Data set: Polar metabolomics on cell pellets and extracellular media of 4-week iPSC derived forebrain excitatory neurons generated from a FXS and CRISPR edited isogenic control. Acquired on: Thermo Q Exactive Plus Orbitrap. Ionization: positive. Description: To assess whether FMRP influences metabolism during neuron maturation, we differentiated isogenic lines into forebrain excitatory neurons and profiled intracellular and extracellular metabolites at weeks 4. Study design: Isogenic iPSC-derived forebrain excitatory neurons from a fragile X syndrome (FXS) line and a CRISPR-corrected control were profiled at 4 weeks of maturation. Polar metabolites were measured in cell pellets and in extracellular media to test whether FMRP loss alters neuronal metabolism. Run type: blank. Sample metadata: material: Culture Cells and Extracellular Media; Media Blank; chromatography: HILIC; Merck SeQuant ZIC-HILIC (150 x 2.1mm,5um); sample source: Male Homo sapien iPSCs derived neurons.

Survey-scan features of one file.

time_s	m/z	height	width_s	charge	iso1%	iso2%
609	86.097	2.7e6	6	-	-	-
610	110.072	2.7e6	13	-	-	-
615	86.097	2.7e6	33	-	-	-
616	144.048	2.1e6	13	-	-	-
618	123.041	1.6e6	139	-	-	-
623	74.097	1.0e7	22	-	-	-
623	88.076	5.3e6	16	-	-	-
623	132.102	4.9e6	9	-	-	-
623	113.108	4.1e6	56	-	-	-
623	131.118	2.0e6	189	-	-	-
623	130.159	1.5e6	9	-	-	-
623	115.123	1.5e6	164	-	-	-
631	88.076	5.0e6	19	-	-	-
633	156.077	1.1e7	38	-	-	-
633	74.097	8.0e6	6	-	-	-
635	110.072	3.2e6	27	-	-	-
641	116.071	4.7e6	163	-	-	-
641	132.102	4.7e6	13	-	-	-
641	123.056	2.2e6	158	-	-	-
641	267.174	1.1e6	23	-	-	-
641	114.092	1.0e6	6	-	-	-
642	74.097	8.9e6	12	-	-	-
646	74.097	8.3e6	7	-	-	-
646	123.055	2.2e6	6	-	-	-
646	114.092	1.1e6	6	-	-	-
648	132.102	4.3e6	14	-	-	-
649	74.097	9.8e6	20	-	-	-
649	86.097	2.3e6	6	-	-	-
649	130.159	1.5e6	33	-	-	-
652	114.092	1.0e6	6	-	-	-
655	156.077	5.4e6	17	-	-	-
655	88.076	5.2e6	20	-	-	-
658	115.123	1.3e6	20	-	-	-
661	132.102	3.9e6	20	-	-	-
661	123.041	1.4e6	35	-	-	-
670	110.072	1.7e6	6	-	-	-
670	130.159	1.5e6	12	-	-	-
671	86.097	2.2e6	23	-	-	-
677	130.159	1.5e6	7	-	-	-
683	132.102	3.7e6	55	-	-	-
